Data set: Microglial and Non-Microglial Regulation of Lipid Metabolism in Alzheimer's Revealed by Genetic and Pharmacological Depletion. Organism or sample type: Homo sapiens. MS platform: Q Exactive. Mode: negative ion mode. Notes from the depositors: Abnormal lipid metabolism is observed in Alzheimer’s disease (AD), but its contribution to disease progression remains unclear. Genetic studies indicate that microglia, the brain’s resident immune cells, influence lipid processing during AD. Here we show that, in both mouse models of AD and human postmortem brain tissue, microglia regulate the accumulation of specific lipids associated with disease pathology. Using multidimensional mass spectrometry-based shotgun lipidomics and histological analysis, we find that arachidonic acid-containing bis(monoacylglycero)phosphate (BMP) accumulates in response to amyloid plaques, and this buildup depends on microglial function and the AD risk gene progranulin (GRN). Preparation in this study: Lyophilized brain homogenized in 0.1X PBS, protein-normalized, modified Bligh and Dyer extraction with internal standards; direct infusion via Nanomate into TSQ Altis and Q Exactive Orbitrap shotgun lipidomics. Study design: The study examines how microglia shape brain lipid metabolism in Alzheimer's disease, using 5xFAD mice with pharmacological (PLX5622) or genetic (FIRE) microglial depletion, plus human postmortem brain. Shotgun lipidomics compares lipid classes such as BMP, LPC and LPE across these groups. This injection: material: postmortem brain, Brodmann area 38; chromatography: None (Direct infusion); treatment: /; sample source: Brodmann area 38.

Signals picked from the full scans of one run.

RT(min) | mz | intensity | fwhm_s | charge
2.90 | 690.100 | 3.0e4 | 6 | -
2.91 | 943.420 | 4.5e4 | 9 | -
2.91 | 593.868 | 2.8e4 | 9 | -
2.91 | 574.951 | 2.5e4 | 5 | -
2.92 | 593.231 | 4.5e4 | 7 | -
2.92 | 588.325 | 3.2e4 | 5 | -
2.92 | 586.226 | 2.5e4 | 7 | -
2.92 | 848.500 | 2.4e4 | 9 | -
2.93 | 796.506 | 3.6e4 | 3 | -
2.93 | 567.441 | 3.4e4 | 6 | -
2.93 | 748.493 | 3.3e4 | 4 | -
2.93 | 699.309 | 3.3e4 | 9 | -
2.93 | 592.306 | 3.2e4 | 4 | -
2.93 | 840.526 | 3.1e4 | 8 | -
2.93 | 674.398 | 3.0e4 | 2 | -
2.93 | 586.310 | 3.0e4 | 16 | -
2.93 | 884.594 | 2.9e4 | 5 | -
2.93 | 957.781 | 2.9e4 | 8 | -
2.93 | 862.645 | 2.5e4 | 7 | -
2.93 | 581.366 | 2.4e4 | 3 | -
2.93 | 967.916 | 2.3e4 | 3 | -
2.94 | 805.514 | 3.5e4 | 27 | -
2.94 | 714.307 | 3.0e4 | 4 | -
2.94 | 740.935 | 3.0e4 | 6 | -
2.94 | 803.535 | 2.5e4 | 5 | -
2.94 | 806.564 | 2.4e4 | 3 | -
2.95 | 600.941 | 3.1e4 | 13 | -
2.95 | 589.278 | 2.6e4 | 6 | -
2.99 | 826.509 | 4.5e4 | 19 | -
2.99 | 992.409 | 4.3e4 | 3 | -
2.99 | 746.481 | 3.7e4 | 12 | -
2.99 | 628.906 | 3.4e4 | 3 | -
2.99 | 766.563 | 3.4e4 | 4 | -
2.99 | 559.468 | 3.4e4 | 5 | -
2.99 | 851.556 | 3.3e4 | 6 | -
2.99 | 770.946 | 2.9e4 | 4 | -
2.99 | 668.440 | 2.9e4 | 5 | -
3.00 | 977.540 | 2.9e4 | 7 | -
3.00 | 617.365 | 2.8e4 | 5 | -
3.00 | 830.527 | 2.8e4 | 5 | -
3.00 | 599.523 | 2.7e4 | 5 | -
3.02 | 856.562 | 3.4e4 | 8 | -
3.02 | 659.380 | 3.4e4 | 25 | -
3.02 | 736.434 | 3.4e4 | 18 | -
3.02 | 576.282 | 3.1e4 | 5 | -
3.02 | 772.542 | 3.0e4 | 11 | -
3.02 | 626.440 | 2.9e4 | 7 | -
3.02 | 744.512 | 2.8e4 | 4 | -
3.02 | 743.535 | 2.8e4 | 4 | -
3.02 | 714.308 | 2.6e4 | 4 | -
3.03 | 709.365 | 5.6e4 | 7 | -
3.03 | 691.314 | 4.5e4 | 14 | -
3.03 | 678.902 | 4.3e4 | 5 | -
3.03 | 804.548 | 4.3e4 | 2 | -
3.03 | 694.950 | 4.1e4 | 9 | -
3.03 | 592.562 | 3.8e4 | 4 | -
3.03 | 583.452 | 3.7e4 | 14 | -
3.03 | 581.428 | 3.6e4 | 5 | -
3.03 | 804.947 | 3.5e4 | 7 | -
3.03 | 593.868 | 3.5e4 | 6 | -
3.03 | 678.459 | 3.3e4 | 9 | -
3.03 | 778.895 | 3.3e4 | 6 | -
3.03 | 808.660 | 3.2e4 | 9 | -
3.03 | 911.883 | 3.0e4 | 6 | -
3.03 | 907.526 | 2.9e4 | 12 | -
3.03 | 574.309 | 2.7e4 | 6 | -
3.03 | 723.511 | 2.7e4 | 5 | -
3.04 | 605.366 | 5.7e4 | 4 | -
3.04 | 806.490 | 5.0e4 | 24 | -
3.04 | 795.510 | 4.8e4 | 6 | -
3.04 | 914.631 | 4.6e4 | 43 | -
3.04 | 741.936 | 3.4e4 | 4 | -
3.04 | 607.381 | 3.2e4 | 4 | -
3.04 | 912.560 | 3.2e4 | 12 | -
3.04 | 699.309 | 3.2e4 | 5 | -
3.04 | 760.480 | 3.2e4 | 4 | -
3.04 | 843.587 | 3.1e4 | 7 | -
3.04 | 602.016 | 3.0e4 | 8 | -
3.04 | 900.616 | 2.7e4 | 13 | -
3.04 | 779.536 | 2.6e4 | 9 | -
3.04 | 974.911 | 2.6e4 | 5 | -
3.04 | 993.415 | 2.2e4 | 4 | -
3.04 | 792.547 | 6.1e4 | 5 | -
3.04 | 751.501 | 5.6e4 | 9 | -
3.04 | 943.795 | 3.4e4 | 5 | -
3.04 | 700.494 | 2.7e4 | 6 | -
3.04 | 902.945 | 2.4e4 | 8 | -
3.04 | 582.277 | 2.2e4 | 5 | -
3.05 | 748.493 | 2.8e4 | 3 | -
3.06 | 786.559 | 4.4e4 | 42 | -
3.06 | 560.330 | 3.1e4 | 5 | -
3.06 | 674.396 | 2.3e4 | 3 | -
3.07 | 714.493 | 3.3e4 | 8 | -
3.11 | 859.521 | 5.8e4 | 18 | -
3.11 | 955.556 | 4.8e4 | 15 | 1
3.11 | 602.016 | 4.4e4 | 14 | -
3.11 | 606.874 | 4.0e4 | 18 | -
3.11 | 882.842 | 4.0e4 | 13 | -
3.11 | 726.365 | 3.5e4 | 20 | -
3.11 | 810.432 | 2.6e4 | 4 | -
3.12 | 630.372 | 5.3e4 | 35 | -
3.12 | 921.645 | 5.2e4 | 7 | -
3.12 | 784.507 | 5.1e4 | 9 | -
3.12 | 556.299 | 4.5e4 | 13 | -
3.12 | 892.525 | 4.5e4 | 7 | -
3.12 | 673.388 | 4.5e4 | 3 | -
3.12 | 787.848 | 4.2e4 | 5 | -
3.12 | 752.553 | 4.2e4 | 9 | -
3.12 | 843.587 | 4.2e4 | 6 | -
3.12 | 880.489 | 4.2e4 | 4 | -
3.12 | 823.525 | 4.1e4 | 12 | -
3.12 | 594.875 | 4.0e4 | 5 | -
3.12 | 853.838 | 4.0e4 | 9 | -
3.12 | 780.944 | 4.0e4 | 8 | -
3.12 | 851.556 | 3.5e4 | 5 | -
3.12 | 859.422 | 3.2e4 | 7 | -
3.12 | 586.859 | 2.8e4 | 5 | -
3.12 | 718.460 | 2.7e4 | 16 | -
3.12 | 974.913 | 2.6e4 | 4 | -
3.12 | 918.535 | 2.6e4 | 4 | -
3.12 | 994.934 | 2.6e4 | 7 | -
3.13 | 794.526 | 5.3e4 | 10 | -
3.13 | 905.650 | 4.7e4 | 14 | -
3.13 | 711.472 | 4.4e4 | 14 | -
3.13 | 758.491 | 3.8e4 | 12 | -
3.13 | 848.500 | 3.8e4 | 9 | -
3.13 | 650.397 | 3.8e4 | 23 | -
3.13 | 691.314 | 3.8e4 | 7 | -
3.13 | 563.518 | 3.6e4 | 12 | -
3.13 | 912.561 | 3.1e4 | 4 | -
3.13 | 775.525 | 3.0e4 | 5 | -
3.13 | 791.550 | 3.0e4 | 3 | -
3.13 | 643.377 | 2.9e4 | 6 | -
3.13 | 592.562 | 2.9e4 | 11 | -
3.13 | 714.308 | 2.6e4 | 5 | -
3.14 | 592.358 | 5.8e4 | 7 | -
3.14 | 745.496 | 3.4e4 | 13 | -
3.14 | 578.269 | 3.2e4 | 5 | -
3.14 | 576.282 | 2.6e4 | 4 | -
3.15 | 792.545 | 5.5e4 | 8 | -
3.15 | 743.535 | 2.8e4 | 4 | -
3.16 | 674.397 | 2.4e4 | 8 | -
3.17 | 857.460 | 3.8e4 | 9 | -
3.17 | 926.419 | 3.7e4 | 8 | -
3.17 | 730.496 | 3.1e4 | 5 | -
3.17 | 643.549 | 2.8e4 | 10 | -
3.18 | 562.259 | 5.9e4 | 3 | -
3.18 | 565.534 | 5.6e4 | 12 | -
3.18 | 728.899 | 4.3e4 | 3 | -
3.18 | 759.511 | 4.0e4 | 6 | -
3.18 | 904.940 | 3.9e4 | 24 | -
3.18 | 586.309 | 3.7e4 | 12 | -
3.18 | 752.004 | 3.7e4 | 20 | -
3.18 | 617.365 | 3.3e4 | 11 | -
3.18 | 770.946 | 3.2e4 | 7 | -
3.18 | 777.505 | 3.2e4 | 7 | -
3.18 | 776.516 | 3.0e4 | 3 | -
3.18 | 723.450 | 2.9e4 | 3 | -
3.18 | 762.996 | 2.9e4 | 6 | -
3.18 | 744.511 | 2.9e4 | 13 | -
3.18 | 592.306 | 2.8e4 | 15 | -
3.18 | 582.278 | 2.8e4 | 5 | -
3.18 | 778.895 | 2.6e4 | 5 | -
3.18 | 791.932 | 2.5e4 | 7 | -
3.18 | 599.523 | 2.4e4 | 6 | -
3.18 | 633.270 | 2.4e4 | 3 | -
3.19 | 664.342 | 3.4e4 | 18 | -
3.19 | 678.902 | 3.3e4 | 4 | -
3.19 | 552.268 | 2.6e4 | 9 | -
3.20 | 836.936 | 2.5e4 | 4 | -
3.22 | 808.660 | 3.4e4 | 4 | -
3.24 | 901.537 | 3.6e4 | 18 | -
3.24 | 747.973 | 3.5e4 | 11 | -
3.24 | 994.935 | 3.1e4 | 15 | -
3.24 | 977.539 | 2.8e4 | 4 | -
3.24 | 890.924 | 2.8e4 | 9 | -
3.24 | 559.468 | 2.7e4 | 8 | -
3.24 | 576.281 | 2.3e4 | 9 | -
3.24 | 792.547 | 5.9e4 | 7 | -
3.24 | 817.529 | 4.0e4 | 11 | -
3.24 | 826.552 | 3.9e4 | 5 | -
3.24 | 860.630 | 2.9e4 | 13 | -
3.25 | 827.450 | 3.5e4 | 7 | -
3.27 | 876.423 | 3.5e4 | 4 | -
3.28 | 867.924 | 2.2e4 | 4 | -
3.28 | 613.381 | 1.9e4 | 7 | -
3.29 | 782.490 | 3.4e4 | 4 | -
3.29 | 805.514 | 3.2e4 | 12 | -
3.29 | 851.555 | 3.1e4 | 5 | -
3.29 | 650.937 | 3.0e4 | 7 | -
3.29 | 601.947 | 2.8e4 | 5 | -
3.29 | 586.309 | 2.7e4 | 5 | -
3.29 | 692.461 | 2.7e4 | 5 | -
3.29 | 954.833 | 2.4e4 | 3 | -
3.29 | 608.280 | 2.3e4 | 5 | -
3.29 | 883.919 | 2.2e4 | 4 | -
3.29 | 691.939 | 2.1e4 | 6 | -
3.29 | 696.474 | 1.9e4 | 5 | -
3.30 | 882.504 | 2.9e4 | 10 | -
3.30 | 616.357 | 2.6e4 | 6 | -
3.30 | 620.915 | 2.3e4 | 8 | -
3.33 | 872.833 | 3.9e4 | 29 | -
3.34 | 926.419 | 3.8e4 | 8 | -
3.36 | 684.939 | 2.6e4 | 6 | -
3.36 | 760.480 | 2.5e4 | 4 | -
3.36 | 683.495 | 2.2e4 | 4 | -
3.37 | 570.336 | 5.6e4 | 4 | -
3.37 | 594.876 | 4.5e4 | 12 | -
3.37 | 599.523 | 4.3e4 | 4 | -
3.37 | 867.514 | 4.3e4 | 6 | -
3.37 | 746.481 | 4.1e4 | 5 | -
3.37 | 580.358 | 3.3e4 | 9 | -
3.37 | 678.459 | 3.1e4 | 6 | -
3.37 | 643.549 | 3.0e4 | 13 | -
3.37 | 593.404 | 2.9e4 | 5 | -
3.37 | 592.562 | 2.8e4 | 3 | -
3.38 | 700.411 | 5.4e4 | 4 | -
3.38 | 766.509 | 5.0e4 | 4 | -
3.38 | 769.495 | 4.8e4 | 10 | -
3.38 | 996.555 | 4.8e4 | 4 | -
3.38 | 678.398 | 4.6e4 | 13 | -
3.38 | 983.838 | 4.5e4 | 3 | -
3.38 | 809.566 | 4.4e4 | 4 | -
3.38 | 810.556 | 3.9e4 | 19 | -
3.38 | 581.509 | 3.8e4 | 13 | -
3.38 | 949.521 | 3.6e4 | 4 | -
3.38 | 559.468 | 3.5e4 | 4 | -
3.38 | 917.847 | 3.5e4 | 5 | -
3.38 | 912.560 | 3.5e4 | 14 | -
3.38 | 736.292 | 3.4e4 | 17 | -
3.38 | 826.548 | 3.4e4 | 6 | -
3.38 | 752.550 | 3.4e4 | 5 | -
3.38 | 956.559 | 3.2e4 | 6 | -
3.38 | 846.520 | 3.2e4 | 12 | -
3.38 | 857.461 | 3.2e4 | 5 | -
3.38 | 633.270 | 3.2e4 | 4 | -
3.38 | 603.317 | 3.2e4 | 4 | -
3.38 | 572.210 | 3.1e4 | 8 | -
3.38 | 909.922 | 3.1e4 | 4 | -
3.38 | 569.266 | 3.1e4 | 9 | -
3.38 | 804.547 | 3.0e4 | 12 | -
3.38 | 915.635 | 2.9e4 | 3 | -
3.38 | 691.522 | 2.9e4 | 4 | -
3.38 | 726.435 | 2.8e4 | 8 | -
3.38 | 760.981 | 2.7e4 | 6 | -
3.38 | 874.600 | 2.7e4 | 7 | -
3.38 | 918.535 | 2.7e4 | 5 | -
3.38 | 700.494 | 2.7e4 | 7 | -
3.38 | 560.331 | 2.3e4 | 5 | -
3.39 | 684.535 | 4.7e4 | 4 | -
3.39 | 794.526 | 4.6e4 | 6 | -
3.39 | 593.868 | 4.3e4 | 9 | -
3.39 | 918.655 | 3.8e4 | 16 | -
3.39 | 840.526 | 3.6e4 | 12 | -
3.39 | 552.268 | 3.3e4 | 7 | -
3.39 | 577.257 | 2.7e4 | 4 | -
3.39 | 581.429 | 1.2e4 | 5 | -
3.40 | 723.511 | 2.7e4 | 5 | -
3.43 | 608.279 | 1.8e4 | 3 | -
3.44 | 804.531 | 1.6e4 | 3 | -
3.45 | 943.795 | 4.1e4 | 17 | -
3.46 | 580.269 | 5.4e4 | 5 | -
3.46 | 714.308 | 2.8e4 | 10 | -
3.46 | 743.536 | 2.7e4 | 5 | -
3.46 | 907.525 | 2.6e4 | 6 | -
3.46 | 826.427 | 2.5e4 | 4 | -
3.47 | 807.494 | 5.1e4 | 5 | -
3.47 | 850.546 | 5.0e4 | 7 | -
3.47 | 716.517 | 4.7e4 | 7 | -
3.47 | 592.562 | 3.5e4 | 4 | -
3.47 | 882.504 | 3.5e4 | 7 | -
3.47 | 718.460 | 3.3e4 | 13 | -
3.47 | 590.946 | 3.3e4 | 10 | -
3.47 | 620.915 | 3.2e4 | 4 | -
3.47 | 714.493 | 3.1e4 | 5 | -
3.47 | 724.426 | 2.9e4 | 5 | -
3.47 | 589.278 | 2.8e4 | 5 | -
3.47 | 700.934 | 2.8e4 | 6 | -
3.47 | 627.554 | 2.8e4 | 4 | -
3.47 | 679.354 | 2.7e4 | 6 | -
3.47 | 954.834 | 2.6e4 | 6 | -
3.47 | 902.945 | 2.4e4 | 4 | -
3.48 | 562.259 | 6.0e4 | 5 | -
3.48 | 592.358 | 5.1e4 | 21 | -
3.48 | 761.487 | 4.9e4 | 19 | -
3.48 | 558.062 | 4.0e4 | 10 | -
3.48 | 640.341 | 3.6e4 | 10 | -
3.48 | 836.936 | 3.0e4 | 7 | -
3.48 | 767.931 | 2.8e4 | 6 | -
3.48 | 806.564 | 2.3e4 | 4 | -
3.49 | 586.492 | 4.5e4 | 7 | -
3.49 | 857.566 | 3.1e4 | 13 | -
3.49 | 581.273 | 3.1e4 | 3 | -
3.49 | 915.635 | 2.9e4 | 6 | -
3.49 | 732.475 | 2.6e4 | 6 | -
3.49 | 899.503 | 2.5e4 | 7 | -
3.49 | 598.367 | 2.5e4 | 4 | -
3.50 | 628.538 | 5.3e4 | 5 | -
3.50 | 976.921 | 4.2e4 | 11 | -
3.50 | 600.489 | 4.1e4 | 8 | -
3.50 | 977.540 | 4.1e4 | 8 | -
3.50 | 846.543 | 3.9e4 | 12 | -
3.50 | 595.883 | 3.5e4 | 9 | -
3.50 | 786.559 | 3.5e4 | 6 | -
3.50 | 824.655 | 3.3e4 | 3 | -
3.50 | 808.660 | 3.0e4 | 9 | -
3.50 | 930.490 | 2.4e4 | 5 | -
3.51 | 745.551 | 3.2e4 | 6 | -
3.51 | 674.397 | 2.7e4 | 3 | -
3.51 | 785.510 | 2.3e4 | 4 | -
3.52 | 593.366 | 4.9e4 | 17 | -
3.52 | 586.859 | 2.8e4 | 6 | -
3.52 | 745.496 | 3.9e4 | 4 | -
3.52 | 770.946 | 3.6e4 | 8 | -
3.52 | 661.540 | 2.2e4 | 6 | -
3.54 | 821.510 | 5.4e4 | 32 | -
3.54 | 786.558 | 3.1e4 | 4 | -
3.57 | 678.459 | 3.5e4 | 12 | -
3.57 | 760.480 | 3.5e4 | 8 | -
3.57 | 664.342 | 3.3e4 | 10 | -
3.58 | 744.549 | 5.9e4 | 6 | -
3.58 | 716.517 | 5.9e4 | 13 | -
3.58 | 876.616 | 5.1e4 | 11 | -
3.58 | 820.542 | 5.1e4 | 11 | -
3.58 | 826.671 | 4.9e4 | 4 | -
3.58 | 746.482 | 4.8e4 | 4 | -
3.58 | 660.443 | 4.8e4 | 8 | -
3.58 | 810.557 | 4.6e4 | 14 | -
3.58 | 716.324 | 4.5e4 | 27 | -
3.58 | 586.346 | 4.3e4 | 14 | -
3.58 | 604.357 | 4.3e4 | 14 | -
3.58 | 581.367 | 4.2e4 | 8 | -
3.58 | 743.536 | 3.8e4 | 4 | -
3.58 | 683.496 | 3.8e4 | 14 | -
3.58 | 563.519 | 3.7e4 | 5 | -
3.58 | 633.270 | 3.6e4 | 15 | -
3.58 | 700.494 | 3.5e4 | 17 | -
3.58 | 768.540 | 3.5e4 | 5 | -
3.58 | 751.522 | 3.3e4 | 8 | -
3.58 | 699.309 | 3.2e4 | 2 | -
3.58 | 691.522 | 2.8e4 | 6 | -
3.58 | 912.560 | 5.0e4 | 14 | -
3.58 | 736.292 | 3.7e4 | 9 | -
3.58 | 620.915 | 3.7e4 | 6 | -
3.58 | 803.536 | 3.6e4 | 7 | 1
3.58 | 786.559 | 3.6e4 | 5 | -
3.58 | 586.226 | 3.6e4 | 10 | -
3.58 | 943.796 | 3.2e4 | 5 | -
3.58 | 592.860 | 3.1e4 | 6 | -
3.58 | 692.461 | 2.7e4 | 8 | -
3.59 | 747.974 | 4.9e4 | 16 | -
3.59 | 762.514 | 2.6e4 | 6 | -
3.60 | 752.004 | 4.8e4 | 16 | -
3.60 | 771.511 | 4.2e4 | 14 | -
3.60 | 794.527 | 4.0e4 | 3 | -
3.60 | 726.366 | 4.0e4 | 10 | -
3.60 | 762.997 | 3.5e4 | 8 | -
3.60 | 796.506 | 3.4e4 | 15 | -
3.60 | 781.528 | 2.2e4 | 6 | -
3.61 | 808.924 | 3.3e4 | 9 | -
3.61 | 732.475 | 2.9e4 | 3 | -
3.62 | 730.497 | 3.8e4 | 4 | -
3.62 | 685.539 | 2.5e4 | 3 | -
3.64 | 630.372 | 5.1e4 | 21 | -
3.64 | 885.596 | 3.0e4 | 6 | -
3.65 | 617.942 | 4.3e4 | 21 | -
3.65 | 994.935 | 4.2e4 | 9 | -
3.65 | 684.939 | 3.8e4 | 4 | -
3.65 | 927.928 | 3.6e4 | 4 | -
3.65 | 941.913 | 3.3e4 | 6 | -
3.65 | 584.351 | 3.3e4 | 22 | -
3.65 | 905.511 | 3.1e4 | 10 | -
3.65 | 910.931 | 2.7e4 | 8 | -
3.65 | 991.520 | 2.6e4 | 5 | -
3.65 | 859.524 | 5.4e4 | 3 | -
3.65 | 802.532 | 5.2e4 | 16 | -
3.65 | 605.868 | 4.7e4 | 15 | -
3.65 | 804.948 | 4.0e4 | 9 | -
3.65 | 736.435 | 3.8e4 | 14 | -
3.65 | 907.526 | 3.1e4 | 7 | -
3.65 | 782.491 | 2.8e4 | 14 | -
3.66 | 784.507 | 4.6e4 | 16 | -
3.66 | 772.543 | 4.5e4 | 9 | -
3.66 | 717.935 | 3.9e4 | 14 | -
3.66 | 790.932 | 3.6e4 | 12 | -
3.67 | 634.943 | 3.9e4 | 13 | -
3.67 | 860.630 | 3.1e4 | 9 | -
3.68 | 572.210 | 3.7e4 | 4 | -
3.68 | 718.460 | 3.2e4 | 8 | -
3.69 | 878.596 | 5.3e4 | 12 | -
3.69 | 617.366 | 4.2e4 | 8 | -
3.69 | 587.498 | 3.7e4 | 18 | -
3.69 | 957.781 | 3.5e4 | 11 | -
3.69 | 846.542 | 3.3e4 | 14 | -
3.69 | 817.529 | 3.1e4 | 32 | -
3.69 | 692.461 | 3.0e4 | 5 | -
3.69 | 803.536 | 2.7e4 | 6 | -
3.69 | 830.527 | 2.6e4 | 12 | -
3.69 | 824.569 | 2.3e4 | 4 | -
3.69 | 650.982 | 2.2e4 | 4 | -
